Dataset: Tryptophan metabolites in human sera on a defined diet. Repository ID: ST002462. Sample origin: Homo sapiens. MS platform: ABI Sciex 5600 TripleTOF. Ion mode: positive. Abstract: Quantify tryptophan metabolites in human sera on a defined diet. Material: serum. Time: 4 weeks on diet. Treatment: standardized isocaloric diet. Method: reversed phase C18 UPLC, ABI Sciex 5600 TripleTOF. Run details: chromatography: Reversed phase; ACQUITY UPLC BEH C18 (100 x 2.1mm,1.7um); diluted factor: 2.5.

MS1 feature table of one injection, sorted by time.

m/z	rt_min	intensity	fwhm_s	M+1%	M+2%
137.073	3.26	9.3e2	9	-	-
126.103	3.38	1.0e3	9	-	-
157.100	3.38	9.0e2	7	-	-
352.355	3.45	2.9e3	9	36	-
169.115	3.45	1.4e3	7	-	-
142.100	3.45	1.0e3	7	-	-
181.091	3.53	4.0e3	7	-	-
100.084	3.68	1.7e3	9	-	-
199.119	3.84	1.3e3	7	-	-
114.101	3.84	1.0e3	9	-	-
130.979	3.95	2.6e3	23	-	-
188.091	3.95	2.3e3	7	-	-
352.355	3.95	1.8e3	12	-	-
231.147	3.95	1.2e3	9	-	-
169.103	4.10	3.4e3	7	-	-
227.114	4.10	2.4e3	7	-	-
151.090	4.10	2.4e3	11	-	-
123.091	4.10	2.2e3	9	15	-
156.118	4.33	1.2e3	14	11	-
160.149	4.41	1.1e3	11	-	-
197.149	4.45	1.6e3	9	-	-
275.175	4.64	1.8e4	7	-	-
158.977	4.68	2.7e3	21	13	-
112.966	4.68	2.0e3	14	-	-
211.118	4.68	1.8e3	9	-	-
171.119	4.68	1.1e3	7	-	-
153.106	4.68	1.1e3	7	-	-
117.945	4.68	1.0e3	168	11	-
186.077	4.68	8.9e2	53	-	-
352.355	4.68	8.4e2	41	-	-
217.130	4.79	5.9e3	9	-	-
105.042	4.79	3.3e3	7	-	-
99.976	4.83	9.9e2	9	-	-
265.149	4.95	2.8e3	7	-	-
209.101	4.99	3.2e3	12	-	-
169.103	4.99	1.4e3	11	-	-
123.092	4.99	1.0e3	11	-	-
151.091	4.99	1.0e3	9	-	-
89.947	4.99	9.4e2	126	-	-
187.116	5.10	6.1e3	14	-	-
120.092	5.14	1.9e3	7	-	-
195.102	5.18	1.1e4	9	-	-
183.120	5.29	8.2e2	14	-	-
209.101	5.41	5.7e3	9	-	-
231.148	5.41	3.3e3	14	-	-
123.091	5.41	2.2e3	11	15	-
258.048	5.41	1.2e3	34	-	-
95.093	5.41	1.2e3	9	-	-
151.090	5.41	1.1e3	16	-	-
141.104	5.41	1.0e3	11	-	-
114.101	5.41	8.0e2	9	-	-
285.163	5.56	7.5e3	9	-	-
169.103	5.56	1.8e3	18	-	-
170.134	5.60	1.2e4	7	-	-
210.132	5.60	7.5e3	7	-	-
289.191	5.60	5.2e3	14	-	-
152.122	5.60	3.1e3	7	-	-
153.106	5.60	2.6e3	9	-	-
125.107	5.60	1.5e3	12	-	-
135.093	5.60	1.5e3	9	-	-
211.167	5.67	1.1e3	16	-	-
120.091	5.98	1.2e3	7	-	-
194.136	6.06	8.2e3	9	12	-
155.122	6.06	4.8e3	11	-	-
199.165	6.13	3.5e4	9	-	-
221.150	6.13	2.0e4	9	-	-
172.151	6.13	1.5e4	7	10	-
182.137	6.13	7.0e3	7	-	-
109.110	6.13	3.1e3	11	9	-
186.241	6.13	1.1e3	12	-	-
286.235	6.25	7.4e3	7	32	-
201.135	6.33	3.5e3	11	-	-
188.091	6.33	1.4e3	9	-	-
286.235	6.44	2.7e3	9	-	-
255.150	6.44	1.6e3	18	-	-
241.132	6.56	3.6e3	12	-	-
201.134	6.56	1.8e3	9	-	-
303.209	6.63	3.9e3	7	-	-
239.118	6.71	2.4e3	9	-	-
299.181	6.75	3.0e3	7	-	-
173.098	6.75	1.1e3	9	-	-
241.170	6.75	9.5e2	11	-	-
153.038	6.79	1.4e3	11	16	-
223.119	6.79	1.1e3	7	-	-
183.121	6.79	8.1e2	9	-	-
184.153	6.86	3.3e3	9	-	-
310.239	7.05	1.2e3	7	-	-
301.155	7.17	1.4e3	18	-	-
132.057	7.25	1.3e3	9	-	-
186.078	7.25	1.1e3	21	-	-
391.279	7.25	1.1e3	14	-	-
352.356	7.25	8.2e2	18	-	-
185.134	7.28	1.1e3	9	-	-
311.184	7.36	1.7e3	21	16	-
215.151	7.44	2.6e4	11	11	-
171.119	7.44	1.6e4	9	-	-
211.117	7.44	1.3e4	9	-	-
125.107	7.44	1.2e4	9	-	-
273.201	7.44	6.4e3	9	-	-
97.109	7.44	3.6e3	9	-	-
187.116	7.44	3.6e3	14	-	-
169.103	7.44	3.6e3	12	-	-
284.087	7.44	1.7e3	14	-	-
195.120	7.44	1.7e3	7	-	-
153.106	7.44	1.4e3	9	-	-
157.101	7.44	1.4e3	16	-	-
107.094	7.44	1.4e3	9	-	-
135.093	7.44	1.1e3	14	-	-
151.090	7.44	1.0e3	9	-	-
123.092	7.44	9.5e2	9	-	-
255.149	7.51	2.7e4	12	14	-
233.165	7.51	5.3e3	9	-	-
129.067	7.51	3.1e3	9	-	-
327.116	7.51	2.8e3	9	-	-
286.084	7.51	1.8e3	16	32	-
147.080	7.51	1.8e3	14	-	-
186.169	7.51	1.6e3	16	13	-
197.138	7.51	1.5e3	9	-	-
101.068	7.51	1.1e3	9	-	-
310.238	7.55	1.8e3	11	35	-
208.154	7.59	1.3e3	14	-	-
273.201	7.67	3.5e4	9	26	-
317.227	7.67	1.5e4	9	-	-
256.193	7.67	4.6e3	11	-	-
169.103	7.67	2.9e3	9	-	-
123.091	7.67	1.3e3	9	-	-
151.091	7.67	8.5e2	14	-	-
195.120	7.71	2.4e3	7	-	-
155.122	7.71	1.0e3	14	-	-
109.110	7.71	9.9e2	9	-	-
259.184	7.82	1.4e3	18	-	-
333.184	8.01	5.6e3	9	-	-
195.120	8.09	1.0e3	11	-	-
385.233	8.13	9.5e2	11	-	-
198.170	8.17	1.8e4	9	-	-
238.168	8.17	8.3e3	7	-	-
267.151	8.17	1.1e3	18	-	-
283.186	8.17	8.2e2	9	-	-
96.969	8.28	2.9e3	18	-	-
269.206	8.28	1.3e3	14	-	-
315.172	8.28	1.1e3	18	-	-
145.944	8.28	8.3e2	18	-	-
124.977	8.28	8.0e2	18	-	-
299.174	8.32	1.2e3	11	34	17
139.125	8.36	1.5e3	7	-	-
333.184	8.47	2.1e3	16	-	-
299.175	8.55	9.9e2	9	-	-
331.246	8.59	1.7e3	12	22	-
287.218	8.59	1.5e3	14	-	-
190.107	8.63	1.3e3	7	-	-
229.168	8.66	1.7e5	9	23	3
269.166	8.66	1.2e5	9	17	-
247.182	8.66	1.4e4	9	13	-
171.119	8.66	1.2e4	9	11	-
300.101	8.66	1.0e4	9	21	-
125.107	8.66	4.8e3	9	-	-
211.156	8.66	2.3e3	9	-	-
303.109	8.66	2.0e3	11	-	-
228.449	8.66	1.9e3	14	-	-
292.245	8.66	1.6e3	9	-	-
97.109	8.66	1.5e3	7	-	-
341.132	8.66	1.3e3	9	-	-
268.320	8.66	8.9e2	16	-	-
305.105	8.66	8.3e2	11	-	-
153.106	8.66	8.1e2	9	-	-
234.172	8.70	1.6e3	11	-	-
212.188	8.70	1.3e3	11	-	-
249.185	8.74	1.3e4	7	-	-
200.185	8.74	4.1e3	7	-	-
210.171	8.74	2.9e3	7	-	-
127.122	8.74	1.1e3	9	-	-
313.198	8.74	1.0e3	16	12	-
185.137	8.78	1.6e3	11	-	-
225.135	8.78	1.0e3	14	-	-
229.169	8.82	6.8e4	7	18	-
269.167	8.82	6.0e4	7	18	-
300.101	8.82	7.9e3	7	-	-
247.182	8.82	5.8e3	7	-	-
171.119	8.82	5.5e3	7	-	-
125.107	8.82	2.4e3	7	-	-
303.110	8.82	1.8e3	12	-	-
291.152	8.82	1.3e3	7	-	-
270.237	8.89	9.5e2	9	-	-
314.269	8.93	4.0e3	9	-	-
112.965	9.01	1.5e3	34	-	-
89.946	9.01	8.5e2	32	-	-
222.170	9.05	6.1e3	11	17	-
200.185	9.05	4.9e3	11	13	-
96.969	9.05	2.4e3	113	-	-
130.978	9.05	1.5e3	110	7	8
139.124	9.05	9.1e2	9	-	-
158.977	9.09	2.1e3	124	-	-
183.157	9.09	2.0e3	11	14	-
194.173	9.32	2.3e3	7	-	-
295.186	9.32	1.9e3	7	-	-
212.187	9.35	1.3e4	7	-	-
252.185	9.35	6.1e3	7	-	-
230.199	9.35	3.9e3	7	-	-
369.320	9.39	9.6e2	14	-	-
223.118	9.43	9.2e3	7	12	-
201.133	9.43	2.9e3	7	-	-
209.139	9.43	1.2e3	7	-	-
117.945	9.47	9.9e2	120	-	-
124.976	9.51	8.4e2	74	-	-
234.172	9.55	9.3e2	11	-	-
301.236	9.58	2.0e3	14	-	-
341.232	9.58	1.2e3	18	-	-
283.184	9.66	1.8e4	7	-	-
243.186	9.66	1.4e4	7	-	-
261.199	9.66	6.5e3	7	18	-
157.102	9.66	2.3e3	7	-	-
314.118	9.70	2.2e3	11	-	-
225.173	9.70	1.2e3	9	-	-
327.216	9.74	1.4e4	9	19	-
287.218	9.74	9.7e3	9	21	-
328.287	9.74	1.6e3	14	-	-
315.172	9.74	8.9e2	14	-	-
347.271	9.78	3.6e3	9	-	-
325.287	9.78	2.6e3	12	-	-
316.285	9.81	1.5e4	7	-	-
243.186	9.89	2.0e4	7	-	-
327.216	9.89	1.8e4	11	18	-
283.184	9.89	1.6e4	11	-	-
287.219	9.89	1.0e4	11	18	-
314.118	9.89	2.4e3	14	-	-
261.199	9.89	1.2e3	16	-	-
229.169	9.89	1.2e3	11	13	-
263.202	9.97	6.0e3	9	-	-
214.203	9.97	2.1e3	14	-	-
224.188	9.97	1.6e3	14	-	-
185.136	10.01	3.0e3	14	-	-
125.108	10.01	1.7e3	11	-	-
153.142	10.04	9.6e2	9	-	-
391.332	10.08	8.6e2	9	-	-
383.338	10.20	1.3e3	9	-	-
319.238	10.24	9.8e2	14	-	-
315.170	10.35	1.9e3	9	21	-
215.150	10.39	1.6e3	11	-	-
295.186	10.39	1.3e3	23	18	-
277.072	10.43	2.0e4	9	-	-
214.203	10.43	9.1e3	11	16	3
254.201	10.43	1.2e3	14	-	-
213.169	10.43	1.2e3	12	-	-
383.337	10.43	9.5e2	14	-	-
236.188	10.47	1.1e4	11	19	-
197.174	10.47	2.9e3	14	19	-
179.161	10.47	1.3e3	11	12	-
186.077	10.47	9.5e2	117	-	-
226.205	10.50	1.5e4	9	19	-
266.203	10.50	7.7e3	7	-	-
244.218	10.50	5.0e3	9	-	-
346.300	10.50	4.4e3	18	-	-
361.289	10.62	1.4e3	16	-	-
341.235	10.70	9.9e2	9	-	-
387.248	10.73	3.8e3	7	-	-
274.305	10.73	2.0e3	7	-	-
297.201	10.81	1.5e5	7	-	-
257.203	10.81	1.4e5	7	-	-
275.216	10.81	1.1e5	7	24	-
258.207	10.81	6.0e4	7	-	-
298.206	10.81	5.0e4	7	-	-
171.119	10.81	2.1e4	7	-	-
125.108	10.81	5.9e3	7	-	-
239.191	10.81	5.6e3	7	-	-
221.177	10.81	1.5e3	9	-	-
227.084	10.81	1.2e3	9	-	-
328.136	10.85	9.0e3	7	-	-
320.281	10.85	4.7e3	7	-	-
313.177	10.85	4.1e3	7	-	-
319.187	10.85	2.4e3	9	-	-
353.238	10.85	9.7e2	12	-	-
315.172	10.93	1.7e3	14	22	-
341.234	11.00	2.4e3	16	-	-
215.151	11.00	1.2e3	7	-	-
407.338	11.00	9.5e2	18	-	-
301.235	11.00	9.3e2	16	24	-
257.204	11.08	2.6e4	9	15	-
297.202	11.08	2.4e4	9	15	-
255.236	11.08	1.0e4	9	-	-
328.136	11.08	2.2e3	14	-	-
383.254	11.08	1.7e3	9	-	-
228.221	11.08	1.1e3	14	-	-
199.154	11.08	9.4e2	21	-	-
324.216	11.12	1.6e3	9	-	-
112.965	11.12	1.1e3	55	-	-
236.190	11.12	8.1e2	55	-	-
283.184	11.16	3.3e3	14	-	-
336.291	11.16	1.8e3	9	-	-
130.978	11.16	1.3e3	46	-	-
243.186	11.16	1.3e3	14	-	-
240.222	11.19	8.1e2	11	-	-
96.969	11.27	2.0e3	46	-	-
158.977	11.27	1.8e3	41	-	-
124.976	11.27	1.2e3	34	-	-
253.168	11.27	8.9e2	11	-	-
278.205	11.35	1.1e3	7	-	-
432.364	11.39	4.6e3	14	-	-
310.274	11.39	1.8e3	16	-	-
375.307	11.42	4.3e3	7	-	-
353.323	11.42	2.3e3	7	-	-
348.257	11.42	8.3e2	14	-	-
336.291	11.46	2.0e3	16	23	-
296.293	11.46	1.2e3	16	20	-
311.184	11.50	2.4e3	11	-	-
441.265	11.54	6.1e3	11	22	-
485.297	11.54	2.5e3	11	-	-
445.300	11.54	1.6e3	11	-	-
240.220	11.58	2.8e3	11	-	-
158.169	11.65	2.2e3	9	-	-
228.221	11.69	9.0e3	9	13	-
250.207	11.69	8.9e3	9	22	-
211.193	11.69	2.2e3	9	-	-
310.275	11.69	1.8e3	12	-	-
268.219	11.69	1.2e3	12	-	-
193.180	11.69	1.1e3	9	16	-
175.165	11.69	8.7e2	9	-	-
355.252	11.73	1.5e4	9	21	-
229.169	11.73	8.7e3	7	14	-
315.254	11.73	5.5e3	9	23	-
251.154	11.73	1.8e3	14	-	-
383.250	11.73	1.4e3	18	25	-
397.232	11.73	1.0e3	9	-	-
336.291	11.81	3.9e3	9	-	-
292.222	11.81	2.6e3	7	-	-
296.293	11.81	2.1e3	9	-	-
410.281	11.81	1.9e3	11	-	-
194.136	11.81	1.2e3	9	-	-
369.233	11.81	9.2e2	9	-	-
145.136	11.85	2.5e3	7	-	-
257.100	11.85	2.0e3	9	-	-
469.301	11.85	2.0e3	11	-	-
429.302	11.85	1.7e3	14	-	-
411.288	11.85	1.3e3	16	-	-
447.314	11.85	8.4e2	9	-	-
311.219	11.88	4.4e4	9	19	-
271.222	11.88	2.8e4	9	-	-
54.012	11.88	1.6e4	193	-	-
289.235	11.88	1.4e4	9	-	-
185.137	11.88	9.7e2	16	-	-
411.250	11.96	1.9e3	16	-	-
211.156	11.96	1.9e3	14	-	-
414.352	11.96	9.0e2	16	-	-
350.272	11.96	8.6e2	41	-	-
455.282	12.04	8.1e3	14	23	4
415.284	12.04	3.5e3	14	26	-
336.291	12.04	3.1e3	21	21	-
296.293	12.04	1.4e3	14	21	-
338.234	12.08	8.4e2	21	-	-
389.324	12.11	9.3e3	7	-	-
443.319	12.11	8.2e3	14	-	-
483.317	12.11	8.2e3	14	-	-
367.340	12.11	3.5e3	9	-	-
481.301	12.11	8.8e2	9	-	-
411.250	12.15	1.9e3	9	-	-
257.204	12.15	1.0e3	12	-	-
276.225	12.19	6.2e3	12	-	-
309.168	12.19	1.3e3	12	19	-
425.306	12.23	3.5e3	9	-	-
461.333	12.23	3.1e3	12	-	-
245.106	12.23	2.8e3	9	-	-
444.324	12.23	2.6e3	12	-	-
149.038	12.23	1.9e3	11	-	-
177.072	12.23	8.9e2	9	-	-
367.340	12.27	4.5e3	11	-	-
403.316	12.27	1.4e3	21	-	-
447.348	12.27	9.2e2	18	-	-
254.240	12.34	7.9e3	14	-	-
397.268	12.34	3.7e3	16	24	-
357.269	12.34	2.1e3	14	-	-
229.168	12.42	2.3e4	7	-	-
334.275	12.42	4.2e3	32	-	-
425.267	12.42	3.9e3	7	-	-
373.320	12.42	2.9e3	7	-	-
355.305	12.42	2.2e3	9	-	-
294.277	12.42	1.9e3	37	-	-
60.048	12.42	1.5e3	18	-	-
68.016	12.42	1.2e3	16	-	-
312.290	12.42	1.2e3	37	-	-
353.236	12.42	1.2e3	9	-	-
253.170	12.42	1.1e3	18	-	-
342.320	12.46	1.9e3	25	-	-
329.271	12.46	1.7e3	12	-	-
186.078	12.46	1.5e3	21	-	-
337.239	12.46	1.1e3	16	-	-
237.174	12.46	8.3e2	16	-	-
427.285	12.46	8.1e2	14	-	-
357.321	12.50	4.6e4	9	30	-
264.223	12.50	4.7e3	9	-	-
242.238	12.50	4.0e3	9	-	-
339.309	12.50	2.2e3	11	29	-
276.225	12.50	2.1e3	16	-	-
325.237	12.57	3.1e4	9	27	-
285.239	12.57	2.2e4	7	-	-
469.299	12.57	6.8e3	9	30	6
429.301	12.57	6.2e3	14	25	-
347.222	12.57	1.3e3	11	-	-
381.358	12.57	1.0e3	11	-	-
281.204	12.57	8.4e2	16	-	-
334.275	12.61	4.0e3	9	19	-
286.177	12.65	7.2e3	7	-	-
